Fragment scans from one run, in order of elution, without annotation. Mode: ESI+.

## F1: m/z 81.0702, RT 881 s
idx, MZ, rel. int.
1, 52.079, 0.05
2, 74.085, 0.05
3, 79.055, 0.79
4, 81.070, 1.00

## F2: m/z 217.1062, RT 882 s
idx, MZ, rel. int.
1, 55.055, 0.04
2, 69.070, 0.48
3, 83.049, 0.13
4, 89.060, 0.10
5, 90.948, 0.06
6, 96.961, 0.04
7, 111.044, 0.34
8, 111.117, 0.32
9, 128.950, 0.10
10, 129.070, 0.24
11, 130.979, 0.10
12, 131.001, 0.07
13, 132.994, 0.12
14, 148.989, 0.04
15, 155.070, 0.68
16, 157.966, 0.09
17, 158.973, 0.08
18, 173.081, 0.67
19, 175.976, 0.04
20, 176.984, 0.18
21, 199.096, 0.08
22, 217.105, 1.00

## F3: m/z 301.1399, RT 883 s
idx, MZ, rel. int.
1, 56.927, 0.04
2, 71.026, 0.04
3, 113.926, 0.05
4, 113.963, 0.05
5, 153.909, 0.05
6, 206.888, 0.33
7, 208.883, 0.25
8, 218.867, 0.20
9, 219.897, 0.64
10, 224.897, 0.08
11, 226.893, 0.05
12, 236.877, 0.48
13, 236.948, 0.12
14, 237.908, 1.00
15, 249.889, 0.05
16, 254.889, 0.25
17, 301.140, 0.60

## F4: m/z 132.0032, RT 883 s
idx, MZ, rel. int.
1, 60.045, 0.02
2, 72.938, 1.00
3, 73.065, 0.06
4, 88.005, 0.34
5, 89.002, 0.17
6, 90.948, 0.25
7, 97.010, 0.21
8, 98.007, 0.10
9, 98.961, 0.03
10, 105.070, 0.02
11, 113.964, 0.76
12, 115.964, 0.34
13, 116.972, 0.02
14, 117.959, 0.13

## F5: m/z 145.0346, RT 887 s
idx, MZ, rel. int.
1, 62.930, 0.03
2, 78.998, 0.06
3, 84.960, 0.04
4, 85.946, 0.03
5, 97.008, 0.03
6, 100.112, 0.08
7, 103.956, 0.12
8, 104.009, 0.27
9, 121.966, 0.09
10, 122.019, 1.00
11, 126.972, 0.07

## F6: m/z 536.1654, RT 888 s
idx, MZ, rel. int.
1, 73.047, 0.12
2, 91.058, 0.05
3, 149.045, 0.37
4, 167.055, 0.26
5, 201.120, 0.05
6, 281.050, 0.39
7, 299.060, 1.00
8, 300.061, 0.11
9, 344.977, 0.17
10, 359.028, 0.09
11, 415.039, 0.09
12, 451.325, 0.06

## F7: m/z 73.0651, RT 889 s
idx, MZ, rel. int.
1, 55.055, 0.17
2, 56.050, 0.07
3, 61.314, 0.07
4, 73.065, 1.00

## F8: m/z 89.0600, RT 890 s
idx, MZ, rel. int.
1, 56.965, 0.14
2, 61.029, 0.35
3, 72.045, 1.00
4, 72.081, 0.27

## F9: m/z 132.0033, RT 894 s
idx, MZ, rel. int.
1, 60.045, 0.03
2, 72.938, 1.00
3, 73.065, 0.09
4, 79.018, 0.02
5, 88.005, 0.30
6, 89.002, 0.11
7, 90.948, 0.26
8, 97.010, 0.17
9, 98.007, 0.06
10, 105.070, 0.02
11, 113.964, 0.76
12, 114.966, 0.02
13, 115.964, 0.29
14, 117.959, 0.13

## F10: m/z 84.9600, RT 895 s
idx, MZ, rel. int.
1, 56.965, 1.00
2, 67.017, 0.29
3, 67.055, 0.28
4, 72.049, 0.15
5, 84.960, 0.67

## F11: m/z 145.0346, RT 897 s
idx, MZ, rel. int.
1, 78.997, 0.04
2, 84.960, 0.07
3, 85.946, 0.04
4, 97.008, 0.03
5, 100.112, 0.10
6, 103.956, 0.10
7, 104.009, 0.29
8, 121.966, 0.06
9, 122.019, 1.00
10, 126.972, 0.09

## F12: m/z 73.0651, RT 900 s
idx, MZ, rel. int.
1, 55.055, 0.10
2, 56.050, 0.11
3, 58.404, 0.07
4, 67.922, 0.07
5, 73.065, 1.00

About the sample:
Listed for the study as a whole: Bacteria, Fungi
Instrument: Q Exactive Plus
Setting: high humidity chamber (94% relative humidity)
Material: building material coupon swab
Dataset: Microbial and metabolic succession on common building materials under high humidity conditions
